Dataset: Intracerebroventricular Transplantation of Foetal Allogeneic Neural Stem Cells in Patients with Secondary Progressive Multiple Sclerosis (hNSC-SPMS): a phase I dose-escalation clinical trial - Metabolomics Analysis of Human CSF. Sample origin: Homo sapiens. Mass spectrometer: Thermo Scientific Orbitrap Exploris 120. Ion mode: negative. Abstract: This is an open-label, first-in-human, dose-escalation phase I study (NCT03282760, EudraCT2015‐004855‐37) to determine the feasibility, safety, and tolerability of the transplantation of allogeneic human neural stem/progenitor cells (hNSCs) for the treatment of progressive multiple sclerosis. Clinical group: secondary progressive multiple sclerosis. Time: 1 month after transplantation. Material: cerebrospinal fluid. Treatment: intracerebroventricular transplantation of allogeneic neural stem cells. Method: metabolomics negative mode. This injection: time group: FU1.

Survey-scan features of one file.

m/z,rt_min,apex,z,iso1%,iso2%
171.139,2.68,1.0e5,-,-,-
133.992,2.68,9.3e4,-,-,-
114.020,2.68,9.2e4,-,-,-
215.033,2.68,8.8e4,-,-,-
283.067,2.68,8.6e4,-,-,-
354.105,2.68,8.6e4,-,-,-
157.087,2.68,7.7e4,-,-,-
217.854,2.68,7.2e4,-,-,-
404.293,2.68,6.7e4,-,-,-
157.051,2.68,6.6e4,-,-,-
623.206,2.68,1.2e6,1,54,34
822.117,2.68,1.0e6,1,77,36
731.067,2.68,9.7e5,1,60,47
227.202,2.68,9.2e5,-,-,-
89.024,2.68,5.7e5,-,-,-
281.070,2.68,5.6e5,-,-,-
521.137,2.68,5.2e5,1,44,26
315.093,2.68,4.8e5,-,-,-
375.114,2.68,4.5e5,-,-,-
593.177,2.68,3.5e5,1,50,-
317.037,2.68,3.3e5,-,-,-
785.054,2.68,3.2e5,1,60,71
130.957,2.68,2.6e5,-,-,-
391.125,2.68,2.2e5,-,-,-
163.040,2.68,2.1e5,-,-,-
167.020,2.68,2.1e5,-,-,-
115.004,2.68,2.0e5,-,-,-
428.338,2.68,2.0e5,-,-,-
449.098,2.68,1.6e5,-,-,-
146.966,2.68,1.4e5,-,-,-
410.995,2.68,1.4e5,-,-,-
248.582,2.68,1.3e5,-,-,-
157.123,2.68,1.3e5,-,-,-
240.077,2.68,1.3e5,-,-,-
94.925,2.68,1.2e5,-,-,-
825.142,2.68,1.2e5,1,62,-
585.529,2.68,1.0e5,-,-,-
117.020,2.68,9.5e4,-,-,-
134.047,2.68,9.5e4,-,-,-
179.035,2.68,9.1e4,-,-,-
313.165,2.68,8.6e4,-,-,-
383.157,2.68,7.9e4,-,-,-
112.015,2.68,7.7e4,-,-,-
779.571,2.68,6.8e4,-,-,-
143.035,2.68,6.0e4,-,-,-
821.117,2.69,1.2e6,-,-,-
374.117,2.69,1.0e6,1,18,-
857.093,2.69,9.2e5,1,61,73
165.019,2.69,2.7e5,-,-,-
557.497,2.69,2.1e5,-,-,-
241.217,2.69,1.5e5,-,-,-
884.112,2.69,1.3e5,-,-,-
377.290,2.69,1.3e5,-,-,-
256.236,2.69,1.3e5,-,-,-
279.164,2.69,1.0e5,-,-,-
281.249,2.69,1.0e5,-,-,-
549.290,2.69,8.4e4,-,-,-
367.269,2.69,6.5e4,-,-,-
657.048,2.69,6.5e4,-,-,-
431.087,2.69,4.6e5,1,31,-
463.059,2.70,2.9e5,-,-,-
587.106,2.70,1.6e5,-,-,-
589.103,2.70,1.4e5,-,-,-
113.989,2.70,6.1e4,-,-,-
300.026,2.70,9.9e5,-,-,-
372.065,2.70,8.9e5,-,-,-
373.063,2.70,7.9e5,-,-,-
301.023,2.70,6.2e5,-,-,-
389.076,2.70,5.2e5,1,18,-
431.033,2.70,2.9e5,1,29,24
524.112,2.70,1.9e5,-,-,-
392.318,2.70,9.2e4,-,-,-
249.078,2.70,6.8e4,-,-,-
269.249,2.70,6.7e4,-,-,-
412.343,2.71,1.4e5,-,-,-
654.087,2.71,8.8e4,-,-,-
284.268,2.71,7.0e4,-,-,-
717.105,2.71,6.8e5,1,59,44
789.035,2.71,3.6e5,-,-,-
790.036,2.71,3.4e5,1,72,24
467.124,2.71,9.2e4,-,-,-
596.103,2.71,7.9e4,-,-,-
609.154,2.72,2.5e5,-,-,-
522.101,2.72,1.2e5,-,-,-
146.035,2.72,7.9e4,-,-,-
818.178,2.72,7.0e4,-,-,-
611.151,2.72,6.0e4,-,-,-
896.184,2.73,1.3e6,1,86,64
748.134,2.73,4.7e5,-,-,-
645.130,2.73,4.0e5,-,-,-
312.172,2.73,2.1e5,-,-,-
669.299,2.73,9.3e4,-,-,-
160.937,2.73,9.0e4,-,-,-
74.990,2.73,8.1e4,-,-,-
594.123,2.73,7.8e4,-,-,-
119.035,2.73,7.3e4,-,-,-
551.363,2.73,6.3e4,-,-,-
149.010,2.73,8.7e5,-,-,-
351.231,2.73,3.9e5,-,-,-
361.259,2.73,2.5e5,-,-,-
657.102,2.73,1.2e5,-,-,-
449.312,2.73,9.5e4,-,-,-
614.358,2.73,6.4e4,-,-,-
557.497,2.73,1.3e6,1,43,-
463.328,2.73,6.7e5,1,22,-
635.475,2.73,4.8e5,1,28,-
701.594,2.73,3.9e5,1,49,-
439.283,2.73,3.7e5,-,-,-
303.233,2.73,1.6e5,-,-,-
387.097,2.73,1.5e5,-,-,-
721.147,2.73,9.0e4,-,-,-
201.957,2.73,8.6e4,-,-,-
309.205,2.74,5.2e5,1,21,-
221.121,2.74,4.9e5,-,-,-
836.187,2.74,4.6e5,1,40,24
323.190,2.74,3.2e5,-,-,-
285.160,2.74,1.4e5,-,-,-
672.149,2.74,1.3e5,-,-,-
135.895,2.74,1.0e5,-,-,-
168.989,2.74,9.1e4,-,-,-
779.570,2.74,7.6e4,-,-,-
669.175,2.74,7.4e4,-,-,-
128.933,2.74,7.2e4,-,-,-
412.343,2.74,3.4e5,-,-,-
951.125,2.74,3.0e5,1,88,97
524.135,2.74,2.9e5,-,-,-
785.054,2.74,2.8e5,1,70,81
388.299,2.74,1.4e5,-,-,-
818.158,2.74,1.3e5,-,-,-
739.103,2.74,9.2e4,-,-,-
255.088,2.74,9.0e4,-,-,-
749.076,2.74,8.5e4,-,-,-
173.025,2.74,7.8e4,-,-,-
134.895,2.75,9.2e5,-,-,-
65.015,2.75,4.4e5,-,-,-
646.131,2.75,2.1e5,-,-,-
685.115,2.75,1.9e5,1,44,-
817.157,2.75,1.4e5,-,-,-
798.126,2.75,1.2e5,-,-,-
89.042,2.75,1.0e5,-,-,-
454.274,2.75,1.0e5,-,-,-
140.986,2.75,7.3e4,-,-,-
727.107,2.75,6.6e4,-,-,-
298.046,2.75,6.2e5,1,11,15
300.026,2.75,5.2e5,-,-,-
225.062,2.75,4.2e5,-,-,-
725.087,2.75,3.9e5,1,49,62
599.060,2.75,2.6e5,-,-,-
647.128,2.75,2.2e5,1,55,-
797.126,2.75,1.3e5,-,-,-
799.124,2.75,1.1e5,-,-,-
729.086,2.75,1.1e5,-,-,-
365.246,2.75,7.9e4,-,-,-
118.970,2.75,7.5e4,-,-,-
92.022,2.76,2.0e5,-,-,-
321.063,2.76,1.5e5,-,-,-
613.076,2.76,1.3e5,-,-,-
610.154,2.76,1.2e5,-,-,-
918.060,2.76,9.5e4,1,91,-
242.063,2.76,9.2e4,-,-,-
601.057,2.76,9.0e4,-,-,-
158.871,2.76,8.0e4,-,-,-
660.077,2.76,2.5e5,-,-,-
891.231,2.76,2.0e5,1,82,-
226.025,2.76,1.9e5,-,-,-
167.020,2.76,1.6e5,-,-,-
226.029,2.76,1.1e5,-,-,-
567.088,2.77,1.1e6,1,48,30
561.053,2.77,7.6e5,1,24,-
243.053,2.77,2.4e5,-,-,-
881.083,2.77,2.3e5,1,87,-
150.009,2.77,1.6e5,-,-,-
160.937,2.77,6.7e4,-,-,-
226.062,2.77,6.0e4,-,-,-
523.062,2.77,1.3e6,1,46,-
149.010,2.77,1.3e6,-,-,-
167.038,2.77,1.0e6,-,-,-
877.215,2.77,6.5e5,1,81,66
435.045,2.77,4.2e5,-,-,-
316.074,2.77,3.8e5,1,18,-
872.185,2.77,3.1e5,-,-,-
74.991,2.77,1.7e5,-,-,-
819.136,2.77,9.2e4,-,-,-
247.044,2.77,8.8e4,-,-,-
110.976,2.77,6.2e4,-,-,-
595.102,2.78,7.7e5,1,52,29
302.985,2.78,6.9e5,-,-,-
655.050,2.78,5.2e5,-,-,-
451.057,2.78,5.0e5,-,-,-
656.050,2.78,4.1e5,1,51,-
493.070,2.78,2.3e5,-,-,-
588.342,2.78,1.2e5,-,-,-
147.959,2.78,1.6e5,-,-,-
449.044,2.78,1.2e6,1,27,-
544.120,2.78,4.5e5,-,-,-
431.088,2.78,1.7e5,-,-,-
80.917,2.79,6.6e5,-,-,-
579.052,2.79,5.4e5,-,-,-
525.132,2.79,1.3e6,-,-,-
683.173,2.79,1.2e6,1,70,52
550.127,2.79,7.3e5,-,-,-
582.118,2.79,4.3e5,-,-,-
317.037,2.79,2.2e5,-,-,-
575.109,2.80,1.2e6,1,25,-
134.895,2.80,1.2e6,-,-,-
551.148,2.80,6.7e5,-,-,-
583.512,2.80,6.2e5,-,-,-
136.863,2.80,5.5e5,-,-,-
449.098,2.80,5.1e5,-,-,-
103.004,2.80,4.4e5,-,-,-
603.140,2.80,4.0e5,-,-,-
565.164,2.80,3.2e5,-,-,-
119.947,2.80,2.8e5,-,-,-
661.490,2.80,4.9e5,-,-,-
216.854,2.80,3.0e5,-,-,-
727.609,2.81,5.1e5,-,-,-
335.221,2.81,4.4e5,-,-,-
872.185,2.81,5.8e5,-,-,-
878.216,2.81,4.9e5,-,-,-
373.117,2.81,3.2e5,-,-,-
588.342,2.81,2.9e5,-,-,-
880.214,2.81,2.0e5,-,-,-
429.195,2.82,5.4e5,-,-,-
283.264,2.82,4.4e5,-,-,-
611.384,2.82,3.2e5,-,-,-
599.060,2.82,2.5e5,-,-,-
372.120,2.82,2.5e5,-,-,-
585.510,2.82,2.4e5,-,-,-
227.202,2.82,1.9e5,-,-,-
557.479,2.82,1.8e5,-,-,-
891.231,2.82,1.8e5,-,-,-
255.233,2.82,1.2e6,1,14,-
149.010,2.82,1.0e6,-,-,-
701.521,2.82,3.4e5,-,-,-
613.541,2.82,3.4e5,1,60,-
449.258,2.82,2.9e5,-,-,-
617.482,2.82,2.8e5,1,45,-
534.354,2.82,1.9e5,-,-,-
149.061,2.82,1.4e5,-,-,-
112.955,2.82,1.1e5,-,-,-
731.066,2.83,5.7e5,-,-,-
593.373,2.83,4.9e5,1,38,-
248.080,2.83,3.7e5,-,-,-
733.064,2.83,3.6e5,1,51,-
701.594,2.83,2.9e5,-,-,-
833.349,2.83,2.3e5,-,-,-
180.034,2.83,2.1e5,-,-,-
923.399,2.83,2.1e5,1,89,-
135.042,2.83,1.2e5,-,-,-
751.075,2.83,1.0e5,-,-,-
535.413,2.83,1.0e5,-,-,-
639.128,2.83,1.3e6,1,55,35
785.054,2.83,9.3e5,1,55,63
239.077,2.83,8.7e5,-,-,-
587.339,2.83,6.3e5,-,-,-
857.093,2.83,5.2e5,-,-,-
732.067,2.83,4.5e5,-,-,-
65.015,2.83,4.3e5,-,-,-
677.550,2.83,3.6e5,1,51,-
571.495,2.83,3.4e5,-,-,-
512.362,2.83,3.4e5,-,-,-
636.128,2.83,3.3e5,-,-,-
821.116,2.83,3.1e5,1,59,-
312.098,2.83,3.1e5,-,-,-
611.329,2.83,2.5e5,-,-,-
172.958,2.83,2.2e5,-,-,-
860.091,2.83,2.2e5,1,67,-
147.959,2.83,2.0e5,-,-,-
749.077,2.83,1.9e5,-,-,-
423.074,2.83,1.9e5,-,-,-
87.009,2.83,1.9e5,-,-,-
885.550,2.83,1.8e5,-,-,-
536.381,2.83,1.7e5,-,-,-
653.459,2.83,1.4e5,-,-,-
469.283,2.83,1.4e5,-,-,-
279.233,2.84,7.0e5,-,-,-
391.315,2.84,5.2e5,-,-,-
391.306,2.84,4.5e5,-,-,-
366.268,2.84,2.8e5,-,-,-
797.126,2.84,1.6e5,-,-,-
538.078,2.84,1.0e5,-,-,-
221.122,2.85,3.1e5,-,-,-
741.100,2.85,2.2e5,-,-,-
470.261,2.85,1.7e5,-,-,-
136.863,2.85,5.1e5,-,-,-
858.093,2.85,4.2e5,-,-,-
431.033,2.85,4.1e5,-,-,-
93.001,2.86,5.5e5,-,-,-
74.990,2.86,4.5e5,-,-,-
932.130,2.86,4.1e5,-,-,-
715.610,2.86,3.2e5,-,-,-
799.125,2.86,2.4e5,-,-,-
112.999,2.86,2.1e5,-,-,-
225.062,2.86,1.3e6,-,-,-
241.039,2.86,1.1e6,-,-,-
275.054,2.86,1.1e6,-,-,-
567.088,2.86,1.0e6,-,-,-
571.513,2.86,1.0e6,1,50,-
803.106,2.86,9.6e5,1,47,34
299.099,2.86,8.2e5,-,-,-
227.022,2.86,7.5e5,-,-,-
285.065,2.86,7.1e5,-,-,-
236.096,2.86,5.8e5,-,-,-
127.001,2.86,4.1e5,-,-,-
584.078,2.86,3.9e5,-,-,-
597.081,2.86,3.9e5,-,-,-
225.008,2.86,3.4e5,-,-,-
325.184,2.87,1.1e6,-,-,-
323.220,2.87,8.6e5,-,-,-
155.002,2.87,5.8e5,-,-,-
300.026,2.87,5.7e5,-,-,-
301.023,2.87,5.4e5,-,-,-
173.025,2.87,5.1e5,-,-,-
595.102,2.87,4.2e5,-,-,-
277.051,2.87,4.1e5,-,-,-
725.106,2.87,3.2e5,-,-,-
595.156,2.87,2.7e5,-,-,-
589.336,2.87,2.5e5,-,-,-
806.102,2.87,2.4e5,-,-,-
135.971,2.87,2.2e5,-,-,-
448.064,2.87,2.0e5,-,-,-
126.965,2.87,9.3e5,-,-,-
703.341,2.87,8.1e5,1,71,-
871.161,2.87,3.2e5,-,-,-
671.154,2.87,9.2e5,-,-,-
929.132,2.87,7.2e5,1,74,68
136.892,2.87,5.3e5,-,-,-
723.108,2.87,4.0e5,-,-,-
550.127,2.87,2.9e5,-,-,-
933.129,2.87,2.9e5,-,-,-
167.837,2.87,1.9e5,-,-,-
611.133,2.88,5.5e5,-,-,-
551.148,2.88,4.6e5,-,-,-
125.900,2.88,3.0e5,-,-,-
504.122,2.88,1.3e6,-,-,-
511.359,2.88,1.0e6,-,-,-
510.365,2.88,7.1e5,-,-,-
445.239,2.88,5.9e5,-,-,-
65.015,2.88,3.8e5,-,-,-
166.994,2.88,2.1e5,-,-,-
822.116,2.88,1.2e5,-,-,-
172.958,2.89,2.4e5,-,-,-
340.203,2.89,2.0e5,-,-,-
239.077,2.89,9.8e5,-,-,-
449.258,2.89,7.0e5,1,30,-
253.217,2.89,6.7e5,-,-,-
805.105,2.89,3.9e5,-,-,-
732.067,2.89,3.1e5,-,-,-
702.597,2.89,2.2e5,-,-,-
611.329,2.89,1.3e5,-,-,-
594.376,2.89,1.3e5,-,-,-
283.264,2.90,6.6e5,1,20,-
369.250,2.90,3.7e5,-,-,-
477.075,2.90,1.2e5,-,-,-
473.385,2.90,9.8e5,-,-,-
804.665,2.90,2.7e5,-,-,-
701.503,2.90,2.7e5,-,-,-
846.622,2.90,2.5e5,-,-,-
163.040,2.90,1.9e5,-,-,-
227.202,2.90,1.8e5,-,-,-
669.121,2.90,1.2e5,-,-,-
351.290,2.90,1.1e5,-,-,-
147.959,2.91,1.7e5,-,-,-
641.573,2.91,1.7e5,-,-,-
66.010,2.91,1.1e5,-,-,-
171.103,2.91,1.0e5,-,-,-
405.286,2.91,7.9e4,-,-,-
627.520,2.91,7.2e5,1,38,-
78.919,2.91,5.7e5,-,-,-
585.510,2.91,5.1e5,1,31,-
157.123,2.91,9.4e4,-,-,-
279.233,2.91,1.2e6,1,18,-
533.352,2.91,7.3e5,-,-,-
701.521,2.91,6.0e5,1,45,-
617.482,2.91,3.8e5,1,40,-
613.541,2.91,3.7e5,-,-,-
803.662,2.91,3.4e5,-,-,-
845.618,2.91,3.2e5,-,-,-
537.078,2.91,2.9e5,-,-,-
583.494,2.91,2.8e5,-,-,-
465.307,2.91,2.4e5,-,-,-
474.388,2.91,2.1e5,-,-,-
156.912,2.91,1.7e5,-,-,-
660.568,2.91,1.7e5,-,-,-
129.056,2.91,1.5e5,-,-,-
479.338,2.91,1.2e5,-,-,-
785.670,2.91,1.0e5,-,-,-
149.010,2.92,6.4e5,-,-,-
609.510,2.92,5.0e5,1,50,-
613.076,2.92,4.2e5,1,50,38
701.594,2.92,4.1e5,-,-,-
519.391,2.92,3.8e5,-,-,-
103.040,2.92,1.6e5,-,-,-
115.040,2.92,1.3e5,-,-,-
257.176,2.92,9.5e4,-,-,-
418.326,2.92,9.5e4,-,-,-
597.510,2.92,9.3e4,-,-,-
748.147,2.92,8.2e5,1,53,-
587.339,2.92,5.9e5,1,36,-
929.133,2.92,3.8e5,1,83,91
